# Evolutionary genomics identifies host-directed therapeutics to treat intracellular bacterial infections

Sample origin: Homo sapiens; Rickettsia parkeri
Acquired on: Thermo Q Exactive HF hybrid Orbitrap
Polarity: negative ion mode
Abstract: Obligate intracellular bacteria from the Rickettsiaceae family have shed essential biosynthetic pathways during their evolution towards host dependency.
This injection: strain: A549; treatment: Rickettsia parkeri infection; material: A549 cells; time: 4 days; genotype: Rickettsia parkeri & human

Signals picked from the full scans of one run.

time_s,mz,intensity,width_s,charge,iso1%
419,130.051,1.4e5,11,-,-
419,177.837,1.3e5,4,-,-
419,164.839,1.3e6,2,-,-
419,198.808,1.3e6,11,1,16
419,117.019,1.2e6,10,-,-
419,176.836,1.2e6,5,-,-
419,162.842,1.2e6,2,-,-
419,196.811,1.1e6,11,-,-
419,258.764,9.8e5,5,-,-
419,334.694,9.7e5,4,-,-
419,166.835,8.4e5,2,-,-
419,406.629,6.9e5,4,-,-
419,116.035,6.9e5,13,-,-
419,260.761,6.7e5,4,-,-
419,330.700,6.1e5,5,-,-
419,256.767,5.8e5,5,-,-
419,105.019,4.9e5,13,-,-
419,203.799,4.7e5,12,-,-
419,173.843,4.4e5,4,-,-
419,336.691,4.3e5,5,-,-
419,168.832,2.8e5,3,-,-
419,558.489,2.4e5,4,-,-
419,170.848,2.2e5,4,-,-
419,121.904,2.1e5,6,-,-
419,125.873,2.0e5,2,-,-
419,169.863,1.9e5,4,-,-
419,178.834,1.9e5,3,-,-
419,262.759,1.8e5,4,-,-
419,166.064,1.5e5,2,-,-
419,216.854,1.5e5,2,-,-
419,259.130,1.2e5,2,-,-
419,84.009,1.2e5,10,-,-
419,338.688,1.0e5,4,-,-
419,332.697,1.1e6,5,-,-
419,484.556,3.2e5,4,-,-
419,556.491,2.6e5,3,-,-
419,632.421,1.9e5,2,-,-
419,195.033,1.9e5,4,-,-
419,630.424,1.9e5,3,-,-
419,634.420,1.8e5,2,-,-
419,486.554,1.8e5,3,-,-
419,554.494,1.5e5,4,-,-
419,142.051,1.2e5,11,-,-
419,478.565,1.1e5,5,-,-
420,408.627,5.7e5,4,-,-
420,119.907,5.4e5,7,-,-
420,183.082,4.5e5,13,-,-
420,482.559,4.2e5,4,-,-
420,175.840,3.7e5,5,-,-
420,480.562,3.5e5,4,-,-
420,410.624,3.4e5,4,-,-
420,404.632,2.8e5,4,-,-
420,212.075,2.8e5,26,-,-
420,706.354,2.2e5,2,-,-
420,708.352,1.7e5,3,-,-
420,560.486,1.6e5,4,-,-
420,780.286,1.4e5,3,-,-
420,259.886,1.2e5,4,-,-
420,165.894,6.2e5,6,-,-
420,133.067,5.0e5,22,-,-
420,119.054,4.7e5,13,-,-
420,117.929,3.8e5,10,-,-
420,116.921,3.5e5,8,-,-
420,184.007,3.3e5,8,-,-
420,158.082,2.4e5,13,-,-
420,114.934,2.1e5,8,-,-
420,704.357,1.8e5,3,-,-
420,144.066,1.5e5,8,-,-
420,131.035,1.5e5,11,-,-
421,87.009,9.8e5,22,-,-
421,102.020,3.7e5,13,-,-
421,94.995,1.6e5,29,-,-
421,342.725,1.1e5,5,-,-
421,130.087,1.4e5,4,-,-
421,266.796,1.2e5,6,-,-
422,132.012,6.2e5,5,-,-
422,213.880,5.8e5,7,-,-
422,315.833,3.6e5,4,-,-
422,317.830,2.6e5,4,-,-
422,101.934,2.2e5,8,-,-
422,63.956,1.5e5,7,-,-
422,268.793,1.3e5,5,-,-
422,139.895,1.0e5,2,-,-
422,219.845,8.3e5,6,-,-
422,260.816,3.1e5,7,-,-
422,267.848,3.1e5,5,-,-
422,234.851,2.7e5,4,-,-
422,215.877,2.1e5,5,-,-
422,164.897,2.0e5,7,-,-
422,243.062,1.7e5,3,-,-
422,98.939,1.3e5,7,-,-
422,177.903,1.3e5,7,-,-
422,118.924,1.2e5,5,-,-
422,128.035,1.0e6,29,-,-
422,256.822,9.5e5,7,-,-
422,258.819,8.9e5,7,-,-
422,265.851,5.4e5,4,-,-
422,221.842,5.2e5,6,-,-
422,232.854,2.8e5,5,-,-
422,137.898,2.3e5,5,-,-
